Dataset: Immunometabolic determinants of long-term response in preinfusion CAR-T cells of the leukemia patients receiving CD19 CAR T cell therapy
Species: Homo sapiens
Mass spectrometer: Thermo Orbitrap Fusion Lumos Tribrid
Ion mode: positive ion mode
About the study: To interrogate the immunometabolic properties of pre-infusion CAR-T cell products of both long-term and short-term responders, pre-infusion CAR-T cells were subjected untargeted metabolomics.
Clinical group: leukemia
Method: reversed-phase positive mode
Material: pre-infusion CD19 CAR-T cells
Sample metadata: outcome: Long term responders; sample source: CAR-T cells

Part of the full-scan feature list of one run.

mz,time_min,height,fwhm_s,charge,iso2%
111.092,5.88,4.5e5,47,-,-
158.003,5.88,3.4e5,82,-,-
112.087,5.88,1.6e5,40,-,-
274.165,5.89,1.6e5,3,-,-
219.057,5.98,1.6e5,4,-,-
163.133,5.99,1.2e6,4,1,-
185.115,5.99,5.6e5,3,-,-
1121.461,6.02,2.2e5,3,-,-
244.227,6.06,2.3e5,3,-,-
1201.640,6.06,1.9e5,3,-,-
1201.424,6.06,1.8e5,5,-,-
1121.262,6.07,1.6e5,6,3,-
1200.135,6.08,8.3e5,3,-,-
1292.454,6.08,6.6e5,4,-,-
1050.184,6.08,4.2e5,2,-,-
1121.396,6.08,2.8e5,4,-,-
1292.840,6.08,2.6e5,3,1,-
988.408,6.08,1.7e5,4,-,-
1200.209,6.09,8.7e5,3,1,-
1292.377,6.09,6.6e5,2,-,-
1199.994,6.09,6.0e5,3,2,-
1120.462,6.09,5.3e5,4,1,-
1200.065,6.09,5.1e5,4,2,-
1120.058,6.09,4.5e5,4,3,-
1050.559,6.09,4.0e5,3,-,-
1292.222,6.09,3.9e5,3,-,-
1399.825,6.09,3.7e5,3,-,-
1292.685,6.09,3.7e5,5,-,-
1050.497,6.09,3.6e5,3,-,-
1050.748,6.09,3.6e5,3,-,-
1400.573,6.09,2.3e5,3,-,-
1201.495,6.09,2.3e5,5,-,-
1199.064,6.09,1.6e5,4,-,-
1200.350,6.10,1.0e6,3,-,-
1120.126,6.10,1.0e6,3,-,-
1120.261,6.10,1.0e6,3,-,-
1120.195,6.10,9.4e5,3,-,-
1292.608,6.10,8.3e5,4,-,-
1200.277,6.10,7.5e5,4,-,-
1050.371,6.10,7.3e5,3,-,-
1120.526,6.10,6.4e5,3,1,-
1050.307,6.10,6.2e5,4,-,-
1050.244,6.10,6.2e5,3,-,-
1120.594,6.10,5.1e5,3,1,-
1399.990,6.10,5.0e5,3,-,-
1400.239,6.10,4.6e5,3,-,-
1292.530,6.10,4.4e5,5,-,-
1292.761,6.10,4.4e5,4,-,-
1400.154,6.10,4.4e5,3,-,-
1050.120,6.10,4.3e5,3,2,-
1119.992,6.10,3.9e5,3,3,-
1200.638,6.10,3.1e5,4,-,-
1292.915,6.10,2.9e5,3,-,-
1400.323,6.10,2.9e5,4,-,-
1200.711,6.10,2.8e5,4,-,-
1292.993,6.10,2.3e5,3,-,-
1399.737,6.10,2.1e5,3,3,-
1050.686,6.10,2.1e5,4,-,-
988.764,6.10,2.0e5,3,-,-
988.645,6.10,1.7e5,5,-,-
988.703,6.10,1.6e5,3,-,-
1050.434,6.11,9.2e5,3,-,-
1292.300,6.11,6.0e5,3,-,-
1199.920,6.11,3.3e5,3,2,-
1200.779,6.11,2.1e5,4,-,-
1119.193,6.11,2.1e5,5,-,-
1292.142,6.11,1.9e5,5,-,-
1200.850,6.11,1.8e5,4,-,-
184.205,6.12,6.7e5,3,-,-
146.153,6.12,2.4e5,4,-,-
1050.054,6.12,2.4e5,4,-,-
203.213,6.12,2.2e5,3,-,-
216.194,6.13,2.7e5,3,-,-
145.035,6.14,1.5e5,81,-,-
229.107,6.15,2.0e5,4,-,-
169.086,6.16,4.2e5,6,-,-
246.133,6.16,2.9e5,4,-,-
179.107,6.18,1.6e5,8,-,-
239.126,6.21,1.6e5,5,-,-
295.152,6.27,3.3e5,5,-,-
1010.040,6.27,2.3e5,5,-,-
1009.940,6.27,2.1e5,6,-,-
123.040,6.27,1.7e5,123,-,-
1010.141,6.28,2.3e5,3,-,-
313.181,6.28,2.3e5,41,-,-
918.218,6.29,2.1e5,4,-,-
918.309,6.29,1.7e5,4,-,-
893.469,6.30,1.8e5,4,3,-
841.785,6.30,1.7e5,6,-,-
171.149,6.31,3.9e5,7,-,-
766.117,6.31,2.6e5,4,-,-
766.260,6.31,1.8e5,4,-,-
893.635,6.32,2.0e5,4,3,-
765.831,6.32,1.8e5,3,-,-
1107.936,6.34,1.6e5,4,-,-
123.055,6.35,1.4e6,84,-,-
538.164,6.38,2.4e5,231,-,-
271.172,6.39,1.2e6,54,-,-
318.191,6.39,2.2e5,8,-,-
1030.504,6.41,2.6e5,3,-,-
1031.171,6.41,1.5e5,2,-,-
311.165,6.42,9.5e5,42,-,-
1030.839,6.42,2.4e5,3,-,-
253.162,6.43,6.4e5,38,-,-
237.110,6.47,1.5e5,3,-,-
537.166,6.48,3.2e5,269,-,-
212.165,6.48,2.1e5,3,-,-
272.176,6.48,1.7e5,31,-,-
1319.679,6.51,2.3e5,3,-,-
1319.511,6.52,1.9e5,3,2,-
1319.844,6.52,1.8e5,4,-,-
312.168,6.52,1.6e5,32,-,-
1222.339,6.55,1.7e5,4,-,-
1222.483,6.56,1.7e5,3,-,-
1222.195,6.56,1.5e5,3,-,-
323.165,6.57,1.6e5,36,-,-
332.225,6.58,1.7e5,30,-,-
283.173,6.62,1.9e5,56,-,-
309.150,6.63,6.7e5,35,-,-
122.096,6.65,1.2e6,67,-,-
118.086,6.67,1.2e6,69,-,-
122.096,6.68,1.3e6,4,-,-
262.238,6.68,3.0e5,3,-,-
193.122,6.69,1.6e5,33,-,-
136.021,6.70,1.9e5,10,-,-
288.181,6.71,1.9e5,8,-,-
311.147,6.72,4.0e5,8,1,-
251.146,6.73,6.1e5,34,1,-
199.115,6.73,1.7e5,26,-,-
155.107,6.75,5.4e5,5,1,-
125.986,6.77,4.3e5,122,-,-
295.152,6.77,2.2e5,5,-,-
327.196,6.79,4.0e5,23,1,-
118.086,6.84,1.4e6,8,-,-
167.013,6.85,3.3e5,116,-,-
266.173,6.86,8.9e5,3,1,-
244.191,6.86,8.9e5,3,1,-
124.087,6.86,3.3e5,3,-,-
198.185,6.87,2.1e5,3,-,-
122.096,6.88,1.4e6,17,-,-
195.138,6.88,1.2e6,7,1,-
327.160,6.88,5.1e5,40,-,-
137.096,6.88,3.0e5,32,-,-
213.149,6.88,3.0e5,10,-,-
230.175,6.88,2.6e5,5,-,-
177.127,6.88,1.6e5,14,-,-
181.122,6.91,1.6e5,78,-,-
279.039,6.92,3.6e5,3,-,-
159.080,6.92,2.1e5,3,-,-
396.311,6.93,1.3e6,3,1,-
257.057,6.93,5.7e5,3,1,-
274.084,6.93,2.3e5,3,-,-
334.186,6.94,2.5e5,3,-,-
339.141,6.94,1.6e5,9,-,-
118.086,6.97,1.4e6,7,-,-
415.202,6.97,1.6e5,2,-,-
341.194,6.99,1.5e5,4,-,-
124.087,7.00,3.8e5,3,-,-
979.727,7.00,1.7e5,4,-,-
253.105,7.01,2.1e5,3,-,-
369.207,7.03,1.7e5,34,-,-
300.181,7.03,1.6e5,4,-,-
131.118,7.06,8.7e5,7,-,-
327.142,7.06,3.9e5,6,1,-
284.961,7.06,2.9e5,3,-,-
286.958,7.06,2.6e5,3,-,-
123.080,7.07,5.7e5,19,1,-
339.196,7.07,4.4e5,44,-,-
322.186,7.07,2.1e5,4,-,-
200.237,7.10,3.7e5,3,-,-
513.267,7.12,1.9e5,3,-,-
213.131,7.13,3.0e5,31,-,-
369.189,7.13,2.3e5,8,-,-
304.176,7.13,1.6e5,6,-,-
178.284,7.15,2.6e5,3,-,-
383.174,7.15,2.1e5,3,-,-
329.214,7.16,8.9e5,26,1,-
214.253,7.17,6.1e5,6,1,-
302.196,7.17,2.8e5,5,-,-
261.110,7.18,4.1e5,4,-,-
167.143,7.18,1.5e5,5,-,-
1048.824,7.19,3.6e5,3,2,-
227.128,7.19,3.0e5,5,-,-
1049.576,7.19,3.0e5,4,-,-
200.237,7.20,6.5e5,3,1,-
1049.075,7.20,5.4e5,3,1,-
178.285,7.20,3.2e5,3,-,-
358.228,7.21,4.4e5,3,1,-
385.183,7.21,2.5e5,6,-,-
301.285,7.22,5.2e5,3,1,-
240.232,7.22,2.3e5,3,-,-
122.096,7.23,1.5e6,13,-,-
311.146,7.23,2.2e5,6,-,-
118.086,7.24,1.5e6,11,-,-
293.173,7.24,1.6e5,7,-,-
178.283,7.26,3.2e5,3,-,-
611.185,7.26,2.0e5,269,-,-
131.118,7.28,6.9e5,3,-,-
272.258,7.30,3.2e5,3,-,-
122.096,7.32,1.4e6,5,-,-
200.237,7.34,4.4e5,3,-,-
131.118,7.35,6.9e5,8,-,-
288.290,7.36,2.5e5,3,-,-
242.284,7.36,2.1e5,3,-,-
178.284,7.36,3.4e5,7,-,-
192.138,7.36,2.0e5,3,-,-
118.086,7.38,1.3e6,3,-,-
250.178,7.42,8.2e5,5,-,-
214.253,7.42,3.6e5,4,-,-
123.117,7.42,1.7e5,7,-,-
211.169,7.42,1.6e5,6,-,-
372.243,7.43,5.1e5,3,1,-
240.186,7.44,3.8e5,25,-,-
163.148,7.44,3.3e5,44,-,-
300.207,7.44,3.1e5,28,-,-
318.246,7.44,1.7e5,19,-,-
116.053,7.45,1.0e6,50,1,6
288.290,7.45,3.9e5,3,-,-
139.988,7.45,3.6e5,18,-,-
227.146,7.46,4.6e5,33,-,-
251.201,7.46,2.2e5,7,-,-
269.211,7.46,5.4e5,7,-,-
309.204,7.46,4.4e5,6,1,-
343.188,7.46,3.7e5,3,-,-
259.190,7.46,2.3e5,29,1,-
228.269,7.46,1.7e5,3,-,-
230.248,7.47,5.1e5,3,1,-
241.108,7.48,1.6e5,4,-,-
522.328,7.49,2.7e5,3,-,-
527.283,7.50,4.3e5,3,1,-
282.196,7.51,4.4e5,46,-,-
343.296,7.51,4.4e5,3,1,-
240.232,7.51,2.8e5,3,-,-
316.176,7.53,1.5e5,3,-,-
123.055,7.54,9.0e5,5,-,-
318.191,7.54,1.8e5,4,-,-
225.196,7.55,6.2e5,3,1,-
223.064,7.55,5.9e5,5,-,-
346.223,7.55,1.9e5,9,-,-
263.183,7.57,1.2e6,43,1,-
321.186,7.57,5.1e5,43,-,-
237.167,7.57,4.8e5,38,-,-
283.190,7.57,1.8e5,15,-,-
253.180,7.58,2.4e5,5,-,-
225.149,7.60,2.1e5,4,-,-
257.181,7.61,1.5e5,35,-,-
111.020,7.62,4.8e5,16,-,-
296.173,7.63,5.1e5,37,-,-
309.186,7.64,7.1e5,28,-,-
302.306,7.67,1.2e6,3,1,-
432.238,7.67,9.0e5,3,1,-
425.137,7.67,4.2e5,3,1,-
105.070,7.67,4.2e5,3,-,-
172.170,7.67,2.9e5,3,-,-
460.270,7.67,2.3e5,3,-,-
418.223,7.67,2.1e5,3,-,-
502.294,7.67,1.5e5,6,-,-
281.102,7.67,1.5e5,2,-,-
251.183,7.68,1.0e6,31,-,-
267.123,7.68,4.7e5,3,-,-
445.234,7.68,3.7e5,3,1,-
121.065,7.68,2.6e5,3,-,-
369.170,7.68,1.9e5,3,-,-
124.052,7.70,1.2e6,10,-,-
258.279,7.70,2.8e5,3,-,-
415.212,7.71,6.2e5,3,1,-
139.988,7.71,6.0e5,14,-,-
437.194,7.71,4.9e5,3,1,-
318.300,7.71,1.7e5,4,-,-
123.055,7.72,8.6e5,8,-,-
252.186,7.72,1.7e5,23,-,-
122.096,7.73,1.4e6,3,-,-
273.188,7.74,6.8e5,55,-,-
265.104,7.74,2.8e5,3,-,-
139.988,7.74,6.2e5,6,-,-
470.259,7.74,1.8e5,3,-,-
123.055,7.75,8.5e5,5,-,-
267.196,7.75,4.1e5,12,1,-
307.188,7.75,2.8e5,13,-,-
226.123,7.76,6.3e5,3,1,-
121.101,7.77,1.8e5,139,-,-
178.286,7.78,3.3e5,3,-,-
149.023,7.79,6.3e5,3,-,-
541.299,7.79,3.3e5,3,1,-
272.258,7.79,2.2e5,4,-,-
620.364,7.79,1.6e5,3,-,-
177.055,7.80,3.1e5,3,-,-
536.343,7.80,2.1e5,3,-,-
367.230,7.80,1.9e5,37,-,-
316.321,7.81,3.4e5,3,-,-
111.020,7.82,6.0e5,12,-,-
122.096,7.83,1.5e6,14,-,-
282.279,7.83,6.8e5,3,1,-
300.290,7.83,3.1e5,3,-,-
209.154,7.83,1.6e5,7,-,-
378.212,7.84,2.5e5,4,-,-
349.199,7.84,1.7e5,3,-,-
421.318,7.85,1.1e6,3,1,-
139.988,7.85,6.5e5,4,-,-
437.194,7.85,4.5e5,3,-,-
434.313,7.85,4.1e5,3,-,-
432.238,7.85,2.8e5,3,-,-
292.202,7.85,2.8e5,3,-,-
419.302,7.86,5.7e5,3,1,-
536.343,7.86,1.6e5,3,-,-
123.055,7.87,9.0e5,5,-,-
178.283,7.88,3.5e5,6,-,-
304.300,7.88,2.9e5,3,-,-
316.321,7.88,2.1e5,3,-,-
311.185,7.89,1.1e6,3,1,34
327.008,7.89,8.8e5,4,1,94
237.185,7.89,7.3e5,4,1,-
255.195,7.89,5.7e5,4,1,-
331.002,7.89,2.8e5,4,-,-
209.117,7.89,2.2e5,4,-,-
237.112,7.89,1.8e5,3,-,-
333.168,7.90,3.5e5,3,-,-
124.052,7.91,1.0e6,6,-,-
139.988,7.91,6.9e5,2,-,-
111.020,7.92,6.4e5,9,-,-
362.218,7.92,5.9e5,6,1,-
113.964,7.93,9.2e5,22,-,-
256.300,7.93,9.1e5,3,1,-
453.189,7.93,2.1e5,4,-,-
418.244,7.94,8.7e5,3,1,-
401.217,7.94,4.0e5,3,-,-
423.199,7.94,3.0e5,3,-,-
124.052,7.96,9.9e5,2,-,-
123.055,7.96,8.4e5,5,-,-
124.052,7.99,1.1e6,3,-,-
113.964,7.99,9.4e5,2,-,-
178.283,7.99,3.5e5,3,-,-
522.356,8.00,1.9e5,87,-,-
144.982,8.01,6.3e5,32,-,-
215.146,8.01,1.7e5,24,-,-
111.020,8.02,7.8e5,4,-,-
283.190,8.02,2.5e5,5,-,-
165.164,8.02,1.5e5,40,-,-
116.053,8.03,7.7e5,10,-,-
113.964,8.04,1.0e6,5,-,-
124.052,8.04,9.7e5,2,-,-
385.347,8.04,2.8e5,2,-,-
285.094,8.04,2.1e5,4,-,-
307.189,8.04,1.7e5,3,-,-
378.212,8.05,4.2e5,3,-,-
448.218,8.05,2.1e5,2,-,-
297.243,8.06,9.9e5,4,1,-
139.988,8.06,8.0e5,10,-,-
337.235,8.06,7.0e5,5,1,-
404.220,8.06,4.9e5,4,1,-
279.232,8.06,3.9e5,5,1,-
445.246,8.06,2.0e5,3,-,-
458.254,8.07,1.2e6,3,1,-
446.254,8.07,9.0e5,4,1,-
397.201,8.07,9.0e5,3,1,-
846.442,8.07,8.9e5,2,1,-
118.065,8.07,8.7e5,4,-,-
295.118,8.07,7.1e5,3,-,-
107.085,8.07,4.4e5,4,-,-
823.379,8.07,3.4e5,2,-,-
483.249,8.07,3.4e5,3,-,-
851.398,8.07,3.1e5,3,1,-
425.149,8.07,2.6e5,2,-,-
818.424,8.07,2.5e5,2,-,-
115.054,8.07,2.3e5,3,-,-
727.387,8.07,2.1e5,4,1,-
117.070,8.07,2.1e5,4,-,-
515.136,8.07,2.0e5,3,-,-
133.064,8.07,1.9e5,4,-,-
202.089,8.07,1.8e5,7,-,-
105.070,8.07,1.5e5,4,-,-
330.337,8.08,8.2e5,3,1,-
178.283,8.08,6.6e5,3,-,-
325.181,8.08,3.0e5,18,-,-
722.432,8.08,2.9e5,4,1,-
159.969,8.09,1.5e5,47,-,-
801.657,8.11,1.9e5,51,-,-
139.112,8.11,1.6e5,85,-,-
141.959,8.12,6.9e5,35,-,-
235.133,8.12,3.5e5,4,-,-
285.188,8.12,3.4e5,19,1,-
295.191,8.12,2.1e5,4,-,-
113.964,8.13,1.0e6,27,-,-
250.119,8.13,2.6e5,3,-,-
502.294,8.13,1.5e5,4,-,-
321.315,8.14,3.8e5,14,-,-
111.020,8.15,9.5e5,13,-,-
178.283,8.15,7.1e5,3,-,-
395.260,8.15,1.9e5,36,-,-
431.068,8.15,1.7e5,4,-,-
313.238,8.15,1.7e5,9,-,-
904.591,8.15,1.7e5,47,-,-
139.988,8.16,8.6e5,3,-,-
489.071,8.16,1.8e5,3,-,-
267.232,8.16,1.7e5,5,-,-
124.052,8.17,9.5e5,10,-,-
628.184,8.17,5.1e5,3,-,-
378.212,8.19,3.1e5,4,-,-
110.020,8.19,2.6e5,58,-,-
383.168,8.19,1.8e5,4,-,-
